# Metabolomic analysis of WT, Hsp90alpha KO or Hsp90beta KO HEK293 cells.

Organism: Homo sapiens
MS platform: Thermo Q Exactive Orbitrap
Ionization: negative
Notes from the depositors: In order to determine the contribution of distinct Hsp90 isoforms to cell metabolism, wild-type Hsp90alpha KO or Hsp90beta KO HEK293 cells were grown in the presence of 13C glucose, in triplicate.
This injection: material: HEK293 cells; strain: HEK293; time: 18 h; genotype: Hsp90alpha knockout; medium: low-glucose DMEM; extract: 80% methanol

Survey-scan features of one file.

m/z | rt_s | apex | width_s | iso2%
740.223 | 471 | 6.5e4 | 9 | -
99.045 | 471 | 6.1e4 | 9 | -
307.035 | 471 | 6.1e4 | 10 | -
332.027 | 471 | 5.6e4 | 22 | -
224.023 | 471 | 4.5e4 | 11 | -
187.001 | 471 | 4.3e4 | 19 | -
141.092 | 471 | 4.2e4 | 25 | -
220.022 | 471 | 4.2e4 | 11 | -
328.984 | 471 | 4.1e4 | 21 | -
97.029 | 471 | 3.9e4 | 63 | -
392.047 | 471 | 3.9e4 | 10 | -
126.998 | 471 | 3.9e4 | 13 | -
250.023 | 472 | 2.3e5 | 23 | -
162.023 | 472 | 1.1e5 | 15 | -
305.023 | 472 | 1.1e5 | 34 | -
134.895 | 472 | 7.3e4 | 20 | -
189.056 | 472 | 6.6e4 | 11 | -
186.992 | 472 | 6.2e4 | 13 | -
141.067 | 472 | 3.9e4 | 10 | -
116.929 | 473 | 3.2e5 | 21 | -
146.966 | 473 | 2.4e5 | 19 | -
119.947 | 473 | 1.2e5 | 30 | -
228.049 | 473 | 7.8e4 | 10 | -
204.004 | 473 | 5.6e4 | 8 | -
231.023 | 473 | 4.1e4 | 5 | -
338.998 | 473 | 3.6e4 | 24 | -
215.103 | 473 | 3.5e4 | 10 | -
89.028 | 475 | 2.1e5 | 11 | -
89.029 | 475 | 1.3e5 | 16 | -
256.040 | 475 | 6.9e4 | 24 | -
171.015 | 475 | 4.5e4 | 5 | -
190.002 | 475 | 4.3e4 | 10 | -
248.017 | 475 | 4.0e4 | 20 | -
185.093 | 475 | 4.0e4 | 14 | -
117.929 | 475 | 3.9e4 | 15 | -
92.038 | 476 | 3.9e5 | 16 | -
149.056 | 476 | 2.9e5 | 13 | -
155.002 | 476 | 2.4e5 | 5 | -
111.009 | 476 | 1.1e5 | 16 | -
92.039 | 476 | 1.0e5 | 9 | -
178.973 | 476 | 6.1e4 | 36 | -
165.067 | 476 | 5.2e4 | 20 | -
174.077 | 476 | 4.0e4 | 15 | -
286.973 | 476 | 3.7e4 | 15 | -
183.102 | 476 | 3.3e4 | 15 | -
246.981 | 477 | 1.1e5 | 34 | -
156.912 | 477 | 8.5e4 | 12 | -
107.053 | 477 | 5.3e4 | 80 | -
201.049 | 477 | 4.3e4 | 8 | -
321.153 | 477 | 3.4e4 | 76 | -
356.064 | 478 | 1.4e5 | 12 | -
89.030 | 478 | 8.6e4 | 25 | -
125.001 | 478 | 5.8e4 | 13 | -
229.083 | 478 | 4.6e4 | 11 | -
438.066 | 478 | 4.4e4 | 10 | -
253.217 | 478 | 3.4e4 | 27 | -
116.063 | 480 | 2.6e5 | 5 | -
228.085 | 480 | 1.1e5 | 11 | -
231.095 | 480 | 6.8e4 | 9 | -
340.086 | 480 | 5.8e4 | 9 | -
198.975 | 480 | 4.9e4 | 15 | -
169.025 | 480 | 3.6e4 | 9 | -
204.970 | 481 | 6.5e4 | 33 | -
174.030 | 481 | 5.8e4 | 14 | -
156.965 | 481 | 4.5e4 | 12 | -
140.072 | 481 | 4.2e4 | 9 | -
315.141 | 481 | 3.5e4 | 6 | -
386.074 | 481 | 3.4e4 | 10 | -
304.071 | 482 | 6.3e4 | 7 | -
331.118 | 482 | 5.7e4 | 10 | -
280.978 | 482 | 4.6e4 | 22 | -
214.049 | 482 | 4.4e4 | 11 | -
145.014 | 482 | 3.2e4 | 20 | -
274.061 | 483 | 3.3e5 | 13 | -
280.078 | 483 | 1.1e5 | 11 | -
255.132 | 483 | 1.0e5 | 12 | -
436.051 | 483 | 9.5e4 | 11 | -
194.955 | 483 | 5.7e4 | 16 | -
98.967 | 483 | 5.3e4 | 11 | -
232.050 | 483 | 5.3e4 | 6 | -
411.106 | 483 | 4.4e4 | 6 | -
412.006 | 483 | 4.3e4 | 10 | -
163.004 | 483 | 3.7e4 | 27 | -
256.068 | 484 | 2.1e5 | 12 | -
117.069 | 484 | 1.8e5 | 12 | -
114.051 | 484 | 8.5e4 | 6 | -
338.071 | 484 | 8.4e4 | 11 | -
236.051 | 484 | 4.5e4 | 7 | -
491.093 | 484 | 4.3e4 | 7 | -
420.074 | 484 | 4.2e4 | 9 | -
212.060 | 484 | 4.1e4 | 7 | -
360.065 | 484 | 3.4e4 | 9 | -
354.048 | 486 | 2.2e5 | 10 | -
278.062 | 486 | 1.6e5 | 10 | -
114.059 | 486 | 1.1e5 | 10 | -
168.078 | 486 | 8.6e4 | 13 | -
253.117 | 486 | 7.4e4 | 10 | -
330.004 | 486 | 6.6e4 | 11 | -
172.015 | 486 | 6.4e4 | 11 | -
329.103 | 486 | 5.6e4 | 7 | -
